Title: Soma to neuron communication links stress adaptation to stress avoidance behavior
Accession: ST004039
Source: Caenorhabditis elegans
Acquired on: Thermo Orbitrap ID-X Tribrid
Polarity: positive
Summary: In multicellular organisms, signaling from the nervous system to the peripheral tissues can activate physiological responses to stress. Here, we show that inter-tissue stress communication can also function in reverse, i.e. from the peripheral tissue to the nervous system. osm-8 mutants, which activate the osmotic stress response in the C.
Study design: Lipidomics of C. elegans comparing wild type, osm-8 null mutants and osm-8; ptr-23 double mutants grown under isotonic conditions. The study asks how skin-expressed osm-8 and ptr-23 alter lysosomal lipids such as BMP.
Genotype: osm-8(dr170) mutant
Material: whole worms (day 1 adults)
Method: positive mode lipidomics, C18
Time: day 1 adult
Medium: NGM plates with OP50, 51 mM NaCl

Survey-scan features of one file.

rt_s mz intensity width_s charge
240 427.3032 1.7e5 6 -
240 790.5228 1.2e5 17 -
240 632.3914 1.1e5 9 -
240 774.5282 9.7e4 14 -
240 481.4252 9.5e4 30 -
240 488.3580 8.3e4 8 -
241 622.4081 5.8e5 9 -
241 353.3414 4.8e5 53 1
241 712.4548 4.0e5 15 1
241 682.4052 1.5e5 11 -
241 784.5122 1.4e5 21 -
241 365.3412 1.3e5 35 -
241 472.4359 1.0e5 29 -
241 746.4963 9.9e4 9 -
241 883.5521 9.8e4 32 -
241 313.2010 9.4e4 12 -
241 847.5525 8.3e4 12 -
243 884.5646 2.5e5 44 -
243 476.0680 2.3e5 17 2
243 744.4809 2.3e5 26 1
243 878.5538 1.6e5 30 -
244 852.5382 6.2e5 12 1
244 618.3763 5.4e5 8 1
244 476.3201 3.2e5 20 -
244 566.3450 3.0e5 8 -
244 668.4134 2.9e5 6 -
244 872.5641 2.4e5 35 -
244 726.4706 2.1e5 9 -
244 287.1492 1.0e5 58 -
244 458.3113 8.9e4 14 -
246 331.2057 8.2e5 8 -
246 951.1291 8.0e5 17 2
246 634.4220 6.6e5 14 3
246 431.3367 5.9e5 6 -
246 441.3210 5.6e5 8 -
246 814.5231 4.8e5 37 1
246 384.3473 4.8e5 6 -
246 476.3945 4.1e5 9 -
246 496.4208 3.9e5 49 -
246 544.3845 3.2e5 8 -
246 602.4627 3.0e5 8 -
246 381.2997 2.9e5 8 -
246 434.0322 2.7e5 8 -
246 560.4154 2.6e5 8 -
246 535.3443 2.5e5 8 2
246 1070.6836 2.4e5 6 1
246 440.4098 2.4e5 17 -
246 574.4314 2.1e5 8 -
246 498.4518 1.4e5 52 -
246 295.2995 1.2e5 11 -
246 398.3629 1.0e5 46 -
246 665.4229 1.0e5 9 -
246 498.4152 8.9e4 14 -
247 868.0599 5.0e5 15 -
247 854.5541 4.3e5 46 1
247 816.5390 3.0e5 24 1
247 770.4964 2.1e5 14 1
247 299.1491 1.3e5 202 -
247 474.3789 1.2e5 8 -
247 760.4759 1.1e5 6 -
247 444.3317 9.8e4 18 -
247 832.5701 9.7e4 8 -
247 579.3764 9.4e4 9 -
249 700.4548 6.8e5 8 1
249 1133.7210 4.0e5 6 1
249 580.3601 2.9e5 8 -
249 452.3945 2.6e5 58 -
249 772.5123 2.4e5 38 1
249 367.2267 1.8e5 6 -
249 882.5485 1.8e5 29 -
249 698.4370 1.3e5 8 -
249 674.4020 1.0e5 14 -
249 1023.6513 1.0e5 11 -
249 379.3208 9.9e4 11 -
249 339.3258 9.0e4 8 -
250 567.3641 3.5e5 6 2
250 450.7711 3.1e5 8 2
250 840.5171 2.9e5 8 -
250 844.5699 1.6e5 23 1
250 873.5678 1.2e5 34 -
250 646.4076 9.0e4 6 -
250 729.4892 8.8e4 9 -
252 509.3446 3.2e5 9 1
252 858.5274 2.5e5 12 1
252 716.4862 2.3e5 9 -
252 860.5650 2.1e5 17 1
252 750.4914 2.0e5 8 -
252 1080.1658 1.9e5 14 2
252 616.3669 1.8e5 6 -
252 282.2791 1.4e5 6 -
252 777.1629 1.1e5 9 -
252 255.1955 1.0e5 382 -
253 504.3895 2.2e5 15 -
253 395.3517 1.9e5 14 -
253 799.5316 1.3e5 24 -
253 532.4207 1.2e5 11 -
253 496.4355 1.1e5 40 -
253 847.5528 1.0e5 14 -
253 347.4272 8.5e4 9 -
255 433.7813 2.3e5 12 -
255 758.4969 1.9e5 23 -
255 720.4462 1.7e5 15 3
255 347.2259 1.3e5 82 -
255 377.3414 8.4e4 24 -
256 521.6571 7.9e5 8 3
256 606.3763 6.0e5 8 1
256 702.4703 5.7e5 11 1
256 721.1150 1.4e5 14 -
256 526.4830 1.3e5 58 -
256 444.2590 1.0e5 47 -
256 789.5475 1.0e5 12 -
256 1212.7956 8.5e4 8 -
258 828.5386 4.2e5 43 1
258 840.5387 3.3e5 44 1
258 704.4873 2.2e5 12 -
258 938.5761 2.1e5 9 2
258 804.5388 1.6e5 21 1
258 331.2058 1.6e5 6 -
258 454.3890 1.2e5 20 -
258 687.1073 1.2e5 15 -
260 690.4702 4.3e5 14 1
260 842.5545 4.3e5 18 1
260 830.5541 2.8e5 29 -
260 752.1493 2.8e5 6 3
260 1127.7210 2.2e5 6 2
260 995.5927 2.1e5 12 2
260 664.0643 1.9e5 9 3
260 564.6148 1.6e5 6 -
260 760.5121 1.5e5 29 1
260 278.1598 1.1e5 322 -
261 398.3992 5.5e5 8 -
261 608.3922 2.9e5 8 -
261 796.5119 2.7e5 17 1
261 342.3003 2.2e5 8 -
261 658.4077 1.7e5 11 -
261 708.4443 1.5e5 9 -
261 335.1895 1.2e5 132 -
261 792.5385 1.1e5 15 -
261 815.5628 1.1e5 15 -
261 808.5320 9.8e4 9 3
261 687.7764 9.7e4 9 -
261 408.3085 9.1e4 29 -
261 364.3432 9.0e4 6 -
263 654.3321 2.8e5 8 -
263 1030.1580 1.6e5 17 2
263 858.5842 1.3e5 20 -
263 885.5681 1.2e5 62 -
263 377.2619 1.2e5 12 -
263 379.3570 1.2e5 33 -
263 279.2319 9.6e4 67 -
263 357.1907 8.3e4 35 -
264 444.3684 6.6e5 8 -
264 431.3842 2.3e5 53 -
264 486.4153 1.9e5 9 -
264 287.1854 1.9e5 12 -
264 776.5441 9.0e4 18 -
266 945.5846 2.0e5 9 2
266 874.5800 1.6e5 18 1
266 630.7254 1.2e5 6 -
266 472.3632 1.1e5 30 -
266 730.5021 1.1e5 11 -
266 790.5226 9.5e4 17 -
267 786.5280 4.0e5 27 1
267 514.4829 8.4e4 32 -
269 726.4703 1.9e5 15 -
269 837.5469 1.5e5 55 -
270 304.2118 1.7e5 505 -
270 766.5016 1.4e5 9 -
272 866.5540 4.8e5 11 -
272 606.4129 2.8e5 6 -
272 272.1856 1.2e5 374 -
272 490.2646 9.4e4 30 -
272 404.3007 8.5e4 61 -
273 340.3574 7.1e5 6 -
273 802.5593 6.1e5 21 1
273 856.5695 3.6e5 26 1
273 728.4866 2.0e5 14 -
273 740.4857 1.9e5 8 -
273 860.5433 1.8e5 23 1
275 496.3398 3.7e5 6 -
275 490.3268 2.6e5 6 -
275 353.3050 1.3e5 12 -
276 818.5544 6.7e5 17 1
276 444.3685 5.2e5 8 -
276 728.8145 4.4e5 12 3
276 1092.7187 4.3e5 11 2
276 676.9336 3.5e5 8 2
276 842.5323 3.0e5 26 1
276 547.1136 2.7e5 9 -
276 421.2924 2.1e5 6 -
276 1352.8610 1.9e5 6 1
276 886.5801 1.6e5 40 -
276 370.2590 1.1e5 37 -
276 416.3371 1.1e5 29 -
278 774.5281 3.2e5 24 1
278 504.8269 2.9e5 15 -
278 504.5762 2.8e5 8 2
278 546.8629 2.1e5 15 2
278 673.7696 1.5e5 12 -
278 814.8391 1.3e5 21 3
